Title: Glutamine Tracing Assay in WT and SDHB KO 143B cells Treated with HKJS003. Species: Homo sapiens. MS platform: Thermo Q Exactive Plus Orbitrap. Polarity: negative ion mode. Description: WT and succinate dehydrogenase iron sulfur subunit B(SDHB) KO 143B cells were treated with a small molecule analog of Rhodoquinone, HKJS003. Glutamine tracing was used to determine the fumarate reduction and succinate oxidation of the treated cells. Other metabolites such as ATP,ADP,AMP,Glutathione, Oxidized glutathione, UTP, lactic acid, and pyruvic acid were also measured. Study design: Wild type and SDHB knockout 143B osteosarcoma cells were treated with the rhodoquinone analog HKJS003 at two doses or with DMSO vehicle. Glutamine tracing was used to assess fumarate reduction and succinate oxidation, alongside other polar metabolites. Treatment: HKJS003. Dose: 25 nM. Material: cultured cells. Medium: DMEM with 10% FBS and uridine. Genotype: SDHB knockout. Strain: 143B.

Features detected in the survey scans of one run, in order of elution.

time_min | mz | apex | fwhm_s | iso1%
7.05 | 122.966 | 6.3e4 | 16 | -
7.05 | 151.039 | 6.3e4 | 36 | -
7.05 | 84.027 | 5.3e4 | 7 | -
7.05 | 259.095 | 5.0e4 | 7 | -
7.05 | 219.088 | 5.0e4 | 6 | -
7.05 | 185.111 | 4.9e4 | 13 | -
7.07 | 174.954 | 7.2e4 | 16 | -
7.07 | 228.932 | 6.1e4 | 12 | -
7.10 | 162.959 | 1.9e5 | 13 | -
7.10 | 194.939 | 8.7e4 | 13 | -
7.10 | 90.932 | 5.1e4 | 25 | -
7.10 | 206.046 | 5.0e4 | 12 | -
7.12 | 117.068 | 2.3e5 | 20 | -
7.12 | 108.044 | 7.6e4 | 30 | -
7.12 | 369.099 | 6.9e4 | 10 | -
7.12 | 74.992 | 6.8e4 | 26 | -
7.12 | 139.975 | 6.2e4 | 23 | -
7.12 | 132.029 | 5.6e4 | 12 | -
7.12 | 79.029 | 5.1e4 | 17 | -
7.15 | 117.019 | 1.3e5 | 9 | -
7.15 | 80.010 | 9.5e4 | 26 | -
7.15 | 126.055 | 9.5e4 | 33 | -
7.15 | 141.030 | 8.2e4 | 12 | -
7.15 | 149.054 | 7.4e4 | 22 | -
7.15 | 217.073 | 7.3e4 | 14 | -
7.15 | 162.040 | 7.1e4 | 13 | -
7.15 | 83.013 | 6.6e4 | 46 | -
7.15 | 164.065 | 6.6e4 | 12 | -
7.15 | 108.032 | 6.4e4 | 9 | -
7.15 | 505.249 | 5.4e4 | 13 | 25
7.15 | 491.233 | 5.9e4 | 13 | 28
7.17 | 242.052 | 4.1e5 | 9 | -
7.17 | 215.056 | 5.1e4 | 22 | -
7.19 | 153.016 | 1.2e5 | 13 | -
7.19 | 344.102 | 5.1e4 | 7 | -
7.22 | 113.023 | 4.2e5 | 20 | -
7.22 | 71.013 | 2.9e5 | 20 | -
7.22 | 315.094 | 8.5e4 | 9 | -
7.22 | 125.023 | 6.0e4 | 13 | -
7.22 | 173.117 | 4.9e4 | 25 | -
7.24 | 200.094 | 2.2e5 | 32 | -
7.24 | 228.089 | 2.1e5 | 22 | -
7.24 | 117.020 | 1.8e5 | 13 | -
7.24 | 174.078 | 1.7e5 | 17 | -
7.24 | 182.046 | 1.4e5 | 7 | -
7.24 | 199.073 | 1.4e5 | 16 | -
7.24 | 229.084 | 1.2e5 | 5 | -
7.24 | 185.046 | 1.2e5 | 7 | -
7.24 | 172.070 | 1.1e5 | 14 | -
7.24 | 158.054 | 1.1e5 | 7 | -
7.24 | 188.093 | 1.1e5 | 33 | -
7.24 | 176.057 | 9.7e4 | 20 | -
7.24 | 170.046 | 9.5e4 | 7 | -
7.24 | 255.822 | 9.2e4 | 5 | -
7.24 | 180.077 | 8.8e4 | 12 | -
7.24 | 218.068 | 8.8e4 | 7 | -
7.24 | 252.100 | 8.5e4 | 18 | -
7.24 | 219.088 | 8.3e4 | 7 | -
7.24 | 149.035 | 8.1e4 | 32 | -
7.24 | 230.068 | 7.4e4 | 14 | -
7.24 | 231.100 | 7.3e4 | 4 | -
7.24 | 253.084 | 7.3e4 | 4 | -
7.24 | 197.083 | 6.7e4 | 23 | -
7.24 | 117.045 | 6.7e4 | 16 | -
7.24 | 106.036 | 6.5e4 | 10 | -
7.24 | 189.041 | 6.3e4 | 7 | -
7.24 | 139.014 | 6.2e4 | 17 | -
7.24 | 123.030 | 6.1e4 | 9 | -
7.24 | 258.100 | 6.0e4 | 6 | -
7.24 | 128.971 | 6.0e4 | 7 | -
7.24 | 220.083 | 5.8e4 | 10 | -
7.24 | 131.043 | 5.5e4 | 6 | -
7.24 | 192.077 | 5.3e4 | 9 | -
7.24 | 245.079 | 5.1e4 | 4 | -
7.24 | 238.085 | 5.0e4 | 6 | -
7.24 | 226.085 | 4.9e4 | 4 | -
7.27 | 322.083 | 2.1e5 | 10 | -
7.27 | 257.819 | 7.8e4 | 7 | -
7.27 | 147.055 | 7.6e4 | 10 | -
7.27 | 215.093 | 6.5e4 | 20 | -
7.27 | 303.058 | 5.8e4 | 4 | -
7.29 | 221.997 | 9.4e4 | 7 | -
7.29 | 256.059 | 5.6e4 | 17 | -
7.29 | 155.045 | 5.4e4 | 12 | -
7.29 | 97.028 | 5.0e4 | 30 | -
7.29 | 293.011 | 4.9e4 | 10 | -
7.31 | 366.109 | 4.0e5 | 13 | -
7.31 | 169.833 | 1.6e5 | 13 | -
7.31 | 335.050 | 1.3e5 | 8 | -
7.31 | 167.836 | 1.1e5 | 9 | -
7.31 | 171.831 | 8.8e4 | 17 | -
7.31 | 272.173 | 5.0e4 | 14 | -
7.34 | 260.980 | 3.7e5 | 12 | 3
7.34 | 161.045 | 3.4e5 | 20 | -
7.34 | 173.092 | 3.2e5 | 17 | -
7.34 | 166.012 | 1.4e5 | 16 | -
7.34 | 224.979 | 5.9e4 | 8 | -
7.34 | 258.982 | 3.6e5 | 12 | -
7.34 | 310.062 | 2.9e5 | 13 | 4
7.34 | 240.089 | 2.0e5 | 13 | -
